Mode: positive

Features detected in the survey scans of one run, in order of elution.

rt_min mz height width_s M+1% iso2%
0.14 259.869 6.1e0 11 - -
0.14 313.929 4.1e0 11 - -
0.15 223.998 6.1e0 5 - -
0.17 113.974 1.5e1 14 - -
0.17 144.975 1.3e1 15 - -
0.19 108.967 1.3e1 9 - -
0.19 252.875 6.9e0 8 - -
0.20 101.016 6.1e0 14 - -
0.22 128.963 1.5e1 5 - -
0.22 112.969 7.1e0 10 - -
0.24 119.966 6.1e0 6 - -
0.24 526.738 4.1e0 8 - -
0.26 155.984 8.1e0 7 - -
0.26 441.789 5.1e0 11 - -
0.26 171.158 5.0e0 10 - -
0.27 158.015 7.1e0 12 - -
0.27 308.898 4.1e0 11 - -
0.29 133.986 1.1e1 10 - -
0.31 109.976 6.5e0 10 - -
0.32 100.972 1.1e1 7 - -
0.32 478.758 4.9e0 13 - -
0.34 103.969 1.2e1 22 - -
0.37 185.998 1.4e1 20 - -
0.37 297.881 7.1e0 7 - -
0.37 330.861 5.1e0 4 - -
0.39 291.840 5.1e0 9 - -
0.41 117.942 1.2e1 10 - -
0.41 298.097 1.1e1 12 - -
0.41 113.946 6.9e0 6 - -
0.43 117.947 1.4e1 10 - -
0.43 304.867 1.1e1 17 - -
0.43 378.868 3.0e0 6 - -
0.44 153.971 8.1e0 6 - -
0.44 183.976 4.1e0 10 - -
0.46 179.002 8.1e0 9 - -
0.46 376.844 4.1e0 8 - -
0.48 186.003 1.6e1 10 - -
0.48 250.880 7.1e0 4 - -
0.49 300.876 1.3e1 17 - -
0.49 195.926 6.1e0 10 - -
0.51 144.974 2.0e1 7 - -
0.51 116.961 1.4e1 15 - -
0.51 105.969 6.1e0 7 - -
0.51 405.775 4.6e0 7 - -
0.53 223.077 1.3e1 10 - -
0.53 112.965 9.1e0 21 - -
0.53 133.983 6.1e0 10 - -
0.54 236.949 1.1e1 9 - -
0.54 305.875 3.0e0 6 - -
0.56 299.861 8.1e0 10 - -
0.56 159.976 8.1e0 11 - -
0.56 303.887 7.2e0 9 - -
0.60 146.967 1.7e1 15 - -
0.60 110.983 1.1e1 5 - -
0.61 161.981 1.2e1 8 - -
0.61 267.912 1.1e1 7 - -
0.61 108.973 8.1e0 7 - -
0.61 218.939 3.0e0 8 - -
0.63 144.970 1.8e1 5 - -
0.63 128.961 1.6e1 10 - -
0.63 100.973 1.2e1 5 - -
0.68 113.950 1.1e1 6 - -
0.75 149.965 1.9e1 5 - -
1.00 143.044 1.6e1 17 - -
1.02 162.087 1.9e1 4 - -
1.04 482.137 1.9e1 9 - -
1.04 297.563 1.8e1 5 - -
1.05 283.015 1.4e1 8 - -
1.09 373.033 1.2e1 6 - -
1.12 195.942 2.0e1 10 - -
1.12 172.986 1.9e1 10 - -
1.12 126.979 1.5e1 20 - -
1.12 341.018 1.2e1 13 - -
1.12 183.972 7.2e0 6 - -
1.14 298.104 1.6e1 12 - -
1.14 147.961 1.4e1 10 - -
1.14 169.987 1.2e1 8 - -
1.14 127.976 9.1e0 7 - -
1.14 125.973 8.2e0 11 - -
1.14 102.061 7.1e0 12 - -
1.16 700.074 1.1e1 7 - -
1.16 124.963 5.7e0 9 - -
1.17 116.962 1.2e1 6 - -
1.17 113.970 1.1e1 9 - -
1.19 495.993 2.0e1 15 - -
1.19 128.960 1.4e1 13 - -
1.19 117.967 1.3e1 7 - -
1.19 409.031 1.1e1 10 - -
1.19 115.042 8.5e0 10 - -
1.21 201.986 1.5e1 9 - -
1.22 138.982 1.1e1 19 - -
1.22 385.866 8.7e0 6 - -
1.24 182.974 1.5e1 4 - -
1.24 144.975 1.5e1 6 - -
1.24 203.982 9.0e0 11 - -
1.24 108.972 7.1e0 5 - -
1.26 103.969 1.2e1 10 - -
1.28 125.982 1.1e1 7 - -
1.29 174.086 2.1e1 6 - -
1.29 128.039 1.2e1 14 - -
1.29 224.083 8.1e0 11 - -
1.31 175.528 1.0e1 7 - -
1.31 320.000 5.1e0 8 - -
1.33 282.075 8.9e0 11 - -
1.34 243.987 1.5e1 4 - -
1.34 343.014 1.4e1 5 - -
1.36 279.051 1.4e1 5 - -
1.36 146.966 9.1e0 8 - -
1.36 113.968 6.1e0 9 - -
1.38 411.032 2.0e1 8 - -
1.39 144.978 1.1e1 8 - -
1.39 133.982 8.1e0 10 - -
1.41 130.974 1.2e1 11 - -
1.41 517.764 6.0e0 4 - -
1.43 154.975 2.0e1 24 - -
1.43 137.974 1.5e1 11 - -
1.43 294.999 5.4e0 6 - -
1.45 127.975 7.8e0 6 - -
1.51 175.131 5.1e0 9 - -
1.53 467.999 2.0e1 7 - -
1.55 352.143 1.6e1 7 - -
1.55 148.071 9.1e0 10 - -
1.58 189.052 1.4e1 15 - -
1.60 138.988 1.2e1 8 - -
1.62 182.974 1.8e1 8 - -
1.62 144.971 9.1e0 5 - -
1.63 130.975 1.2e1 7 - -
1.65 126.981 7.1e0 9 - -
1.67 229.985 2.0e1 7 - -
1.67 196.007 3.0e0 6 - -
1.68 172.992 7.1e0 6 - -
1.70 277.051 1.4e1 10 - -
1.70 147.084 1.0e1 7 - -
1.72 156.985 9.7e0 7 - -
1.72 224.000 6.8e0 10 - -
1.73 178.999 6.1e0 5 - -
1.75 102.968 7.1e0 7 - -
1.77 391.301 5.1e0 7 - -
1.79 147.960 2.0e1 23 - -
1.79 138.984 1.1e1 6 - -
1.79 110.984 8.1e0 10 - -
1.79 117.943 6.7e0 13 - -
1.82 436.176 1.6e1 5 - -
1.82 103.972 1.4e1 15 - -
1.84 128.039 1.3e1 9 - -
1.84 161.978 9.7e0 11 - -
1.84 155.982 8.9e0 14 - -
1.85 410.142 1.7e1 7 - -
1.85 113.972 1.2e1 19 - -
1.87 298.104 1.3e1 11 - -
1.89 157.986 1.2e1 15 - -
1.90 109.038 1.9e1 6 - -
1.96 100.966 1.2e1 15 - -
1.96 103.971 1.1e1 7 - -
1.96 161.981 7.7e0 6 - -
1.97 133.983 1.5e1 11 - -
1.97 159.977 1.4e1 9 - -
1.99 128.958 1.5e1 16 - -
1.99 310.075 1.4e1 7 - -
2.02 137.973 1.9e1 28 - -
2.04 144.973 1.1e1 7 - -
2.06 241.170 9.1e0 9 - -
2.06 497.149 5.1e0 6 - -
2.07 182.974 1.9e1 18 - -
2.09 522.226 1.5e1 9 - -
2.09 188.991 5.1e0 6 - -
2.11 118.965 6.1e0 8 - -
2.14 147.956 1.6e1 9 - -
2.14 127.045 7.1e0 8 - -
2.14 342.850 4.1e0 7 - -
2.18 119.967 1.1e1 20 - -
2.18 298.111 9.1e0 17 - -
2.19 196.077 7.1e0 8 - -
2.19 208.950 5.1e0 6 - -
2.21 179.009 8.3e0 9 - -
2.21 145.003 6.1e0 11 - -
2.21 378.861 5.1e0 8 - -
2.23 176.982 1.8e1 5 - -
2.23 188.009 9.5e0 6 - -
2.23 102.013 5.1e0 8 - -
2.24 130.974 1.4e1 13 - -
2.24 304.877 7.3e0 8 - -
2.26 100.965 1.6e1 21 - -
2.26 299.097 8.2e0 9 - -
2.28 128.960 1.8e1 31 - -
2.28 223.078 1.3e1 8 - -
2.30 386.859 1.2e1 9 - -
2.30 380.864 1.2e1 7 - -
2.31 182.973 1.7e1 14 - -
2.31 161.980 8.4e0 7 - -
2.31 187.938 5.9e0 18 - -
2.33 307.102 1.8e1 12 - -
2.33 116.969 1.2e1 7 - -
2.33 109.975 1.1e1 11 - -
2.33 391.310 5.1e0 7 - -
2.35 384.863 1.0e1 6 - -
2.35 158.015 9.1e0 8 - -
2.35 221.096 7.1e0 8 - -
2.35 211.444 5.1e0 12 - -
2.36 117.941 1.2e1 20 - -
